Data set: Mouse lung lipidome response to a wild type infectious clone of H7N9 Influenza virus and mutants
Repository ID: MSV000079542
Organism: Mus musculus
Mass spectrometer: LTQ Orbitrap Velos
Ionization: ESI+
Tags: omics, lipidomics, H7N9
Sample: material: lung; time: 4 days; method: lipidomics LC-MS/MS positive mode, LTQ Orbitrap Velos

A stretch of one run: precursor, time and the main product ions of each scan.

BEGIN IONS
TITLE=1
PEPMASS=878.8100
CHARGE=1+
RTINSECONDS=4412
95.0852 29
97.1008 13
109.1007 20
111.1163 7
121.1006 13
123.1160 14
135.1159 10
137.1317 5
149.1315 5
184.0722 43
239.2353 12
247.2407 6
265.2509 19
266.2540 11
576.5005 5
577.5144 79
578.5188 56
579.5265 100
603.5282 6
604.5338 27
605.5431 97
END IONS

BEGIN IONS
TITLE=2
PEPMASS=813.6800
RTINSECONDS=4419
183.9994 100
628.6954 19
753.7517 4
794.8674 7
795.7805 46
END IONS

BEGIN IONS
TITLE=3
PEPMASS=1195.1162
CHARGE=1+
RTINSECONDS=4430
463.4905 5
821.8889 4
953.9883 5
1177.2241 14
1178.2014 100
END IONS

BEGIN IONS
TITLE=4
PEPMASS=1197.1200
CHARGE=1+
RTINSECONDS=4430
396.4026 4
532.6420 5
614.7570 4
782.8497 4
817.8503 4
887.8987 6
940.0630 6
941.0055 4
1029.0065 5
1098.1359 8
1136.1964 6
1137.2209 7
1139.2266 6
1160.8236 4
1178.3051 11
1179.2161 56
1180.1915 100
END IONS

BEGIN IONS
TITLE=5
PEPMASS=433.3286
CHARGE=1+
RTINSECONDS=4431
127.0470 58
141.0662 62
148.9293 16
275.0711 100
289.0502 97
293.1117 28
307.2206 25
320.8746 27
322.9355 20
415.3554 15
416.3363 5
END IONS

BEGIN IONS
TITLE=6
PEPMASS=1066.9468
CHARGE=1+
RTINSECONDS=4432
627.7167 5
653.5698 16
681.7526 12
717.7529 13
739.6764 6
745.7634 32
765.7753 6
767.6946 18
815.2947 5
927.5123 6
1005.0269 5
1006.7664 15
1007.9994 8
1009.0801 6
1010.1361 5
1023.2506 8
1030.4381 8
1031.2288 9
1031.9840 10
1048.1558 17
1049.1123 100
1050.0037 85
END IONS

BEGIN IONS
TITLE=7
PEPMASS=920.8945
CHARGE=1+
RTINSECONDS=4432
115.1486 6
144.0188 5
154.8371 6
184.0720 100
231.2412 5
260.7375 6
328.7752 7
417.2421 6
624.7706 5
680.5110 7
766.1815 6
909.0399 7
END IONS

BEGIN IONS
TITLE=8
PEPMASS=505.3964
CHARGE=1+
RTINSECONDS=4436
174.1460 4
281.0572 5
375.3639 4
417.3310 8
431.4235 5
442.3320 5
445.4469 10
447.3391 10
459.3985 12
460.2937 10
463.4427 5
469.5424 11
470.3458 5
486.5651 6
487.4600 100
488.3546 28
497.1236 13
END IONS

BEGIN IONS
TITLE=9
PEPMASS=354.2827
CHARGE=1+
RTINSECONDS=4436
103.0770 100
175.0993 69
336.3558 8
337.2388 30
END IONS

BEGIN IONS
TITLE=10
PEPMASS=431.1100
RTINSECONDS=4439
125.0365 5
208.9090 12
210.9047 6
237.0202 100
318.8624 51
320.8856 92
341.0655 4
342.9753 16
370.9748 6
412.3051 7
413.2267 32
414.1670 5
END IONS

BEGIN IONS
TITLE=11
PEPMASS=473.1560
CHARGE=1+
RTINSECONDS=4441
103.0751 5
116.9674 20
195.0347 100
237.0816 39
361.1548 4
417.2155 6
END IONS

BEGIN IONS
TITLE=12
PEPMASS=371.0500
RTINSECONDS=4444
128.9900 13
147.0359 11
195.0344 26
241.2063 12
259.2020 37
268.8173 6
295.0070 15
311.0792 9
329.0473 100
329.7757 4
352.3482 9
353.2060 39
355.0947 36
END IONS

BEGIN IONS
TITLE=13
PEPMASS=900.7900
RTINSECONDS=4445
577.6613 5
579.6110 7
599.6129 6
601.5930 100
603.6053 42
627.6077 6
865.9104 7
883.0383 9
883.8801 56
END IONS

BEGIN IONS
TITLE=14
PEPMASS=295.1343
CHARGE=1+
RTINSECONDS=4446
123.1275 12
137.0626 6
149.0588 9
159.0772 5
165.1170 5
179.2250 4
207.0537 5
221.1656 8
235.1558 11
237.0589 32
239.1429 6
249.2328 8
253.1606 7
259.1720 14
267.2070 5
277.1765 100
278.1595 8
END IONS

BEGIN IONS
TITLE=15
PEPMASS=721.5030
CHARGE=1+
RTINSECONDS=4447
100.1118 7
184.0721 100
185.0756 16
385.1399 4
577.9498 4
END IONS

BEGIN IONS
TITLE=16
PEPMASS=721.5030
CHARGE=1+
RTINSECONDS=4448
184.0339 22
409.2971 8
533.5811 9
578.5491 8
589.3768 11
591.4574 8
633.4774 17
645.4263 11
647.2377 18
661.5845 73
663.5002 12
665.5917 14
675.7080 9
676.6642 18
677.6946 11
679.5598 8
685.7002 23
686.6881 10
703.0027 25
703.6854 100
704.7085 50
714.3268 9
END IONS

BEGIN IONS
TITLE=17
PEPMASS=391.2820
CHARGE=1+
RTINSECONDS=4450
113.0834 32
148.9548 99
167.0094 23
260.9838 21
279.1244 100
373.2810 13
END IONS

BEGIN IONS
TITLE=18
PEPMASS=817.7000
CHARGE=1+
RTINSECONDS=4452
183.9999 100
184.9716 18
186.0834 6
757.7599 5
781.6887 9
799.0298 15
799.8088 46
800.7468 11
END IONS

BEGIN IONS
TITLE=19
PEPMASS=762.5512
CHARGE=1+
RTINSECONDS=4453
100.1117 52
124.9991 6
184.0722 100
495.2628 13
551.3256 6
END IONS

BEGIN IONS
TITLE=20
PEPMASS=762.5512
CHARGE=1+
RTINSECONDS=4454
183.9907 31
577.6304 4
607.4402 10
663.4531 100
717.7188 4
744.7480 13
745.8353 9
END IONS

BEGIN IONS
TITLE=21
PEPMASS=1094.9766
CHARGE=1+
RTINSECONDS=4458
598.9866 4
599.6107 20
709.6046 7
773.7745 23
797.7511 19
799.9214 7
810.7264 5
821.9044 4
843.7260 4
993.2909 5
1020.3513 5
1032.4550 6
1035.0155 11
1037.9915 5
1039.6244 10
1050.1240 8
1060.2772 5
1063.0815 10
1076.2850 25
1077.1729 89
1078.1809 100
END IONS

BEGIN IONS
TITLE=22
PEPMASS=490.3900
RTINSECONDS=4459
141.0892 6
157.1982 6
167.0648 7
307.2393 8
332.3017 7
360.2440 6
391.3903 89
402.0617 9
409.3054 11
414.3334 7
416.3584 6
427.2265 22
430.3558 30
432.3560 17
433.5094 10
434.3578 7
445.2845 90
454.3424 15
455.3696 23
471.4279 14
472.3929 100
473.4222 71
END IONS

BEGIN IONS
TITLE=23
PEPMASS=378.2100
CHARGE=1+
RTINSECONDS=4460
97.1179 20
101.1275 7
109.1385 7
111.0853 8
113.0983 11
115.1398 8
122.9830 12
125.0845 9
183.1808 10
248.2479 10
265.2159 6
290.2353 11
315.1605 25
318.2181 25
320.2453 9
333.3637 19
334.3196 8
342.2260 7
343.2446 11
359.3170 17
360.3105 100
361.2614 54
END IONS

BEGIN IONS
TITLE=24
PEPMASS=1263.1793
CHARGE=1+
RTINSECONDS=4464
531.6473 5
545.5121 5
954.0431 9
1090.1511 5
1246.2281 100
END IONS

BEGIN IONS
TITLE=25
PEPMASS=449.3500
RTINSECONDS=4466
85.1120 30
99.1117 26
141.0674 86
142.0826 64
143.1301 11
148.9731 8
289.0221 38
290.1397 100
291.1235 97
307.2408 9
308.1544 34
309.1813 30
361.3824 4
389.3980 13
391.2785 10
403.2857 4
404.2933 4
413.4704 8
430.5018 6
431.3924 74
432.2610 11
433.1667 7
END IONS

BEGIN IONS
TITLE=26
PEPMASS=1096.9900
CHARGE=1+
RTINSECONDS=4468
573.6797 6
575.6216 4
601.5690 75
602.3835 4
603.6085 6
797.8490 100
799.8242 71
825.9565 9
1062.1724 7
1078.4366 7
1079.5105 33
1080.1246 86
END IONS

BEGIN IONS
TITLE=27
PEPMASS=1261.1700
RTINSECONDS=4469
393.4205 6
437.3376 5
754.6228 5
772.9482 8
865.0367 6
908.0273 6
1001.4369 6
1047.4631 5
1098.9369 6
1131.4834 5
1173.4243 9
1187.6520 7
1199.4817 5
1201.1758 10
1202.0632 7
1203.3220 7
1204.3055 5
1217.4203 6
1219.3020 9
1226.2577 21
1243.2083 100
1244.2463 9
END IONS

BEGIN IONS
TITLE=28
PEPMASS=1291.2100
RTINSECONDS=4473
797.7693 4
978.8654 6
981.3136 6
993.1448 5
1009.3813 7
1035.0118 11
1039.4978 6
1145.7141 6
1155.6409 4
1163.5642 5
1217.3114 5
1231.1038 23
1231.7240 9
1233.3130 15
1234.2958 10
1259.3087 5
1261.2607 4
1270.6610 7
1272.7454 22
1273.4216 100
1274.4680 10
1281.5577 6
END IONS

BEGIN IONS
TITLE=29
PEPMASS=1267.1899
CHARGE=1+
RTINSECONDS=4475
577.6252 8
648.8175 9
690.7069 7
820.9396 7
838.6957 9
887.9349 7
931.2893 13
1030.7546 8
1033.3257 11
1087.9021 7
1151.3583 8
1167.1637 7
1170.2742 7
1174.2925 8
1193.4733 8
1194.2738 9
1205.5228 13
1207.6364 8
1222.4480 18
1225.4513 9
1249.1727 89
1250.3085 100
END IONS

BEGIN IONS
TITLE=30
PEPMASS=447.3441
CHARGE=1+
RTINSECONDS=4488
99.1008 15
141.0891 69
148.9865 7
289.0736 100
307.1580 32
END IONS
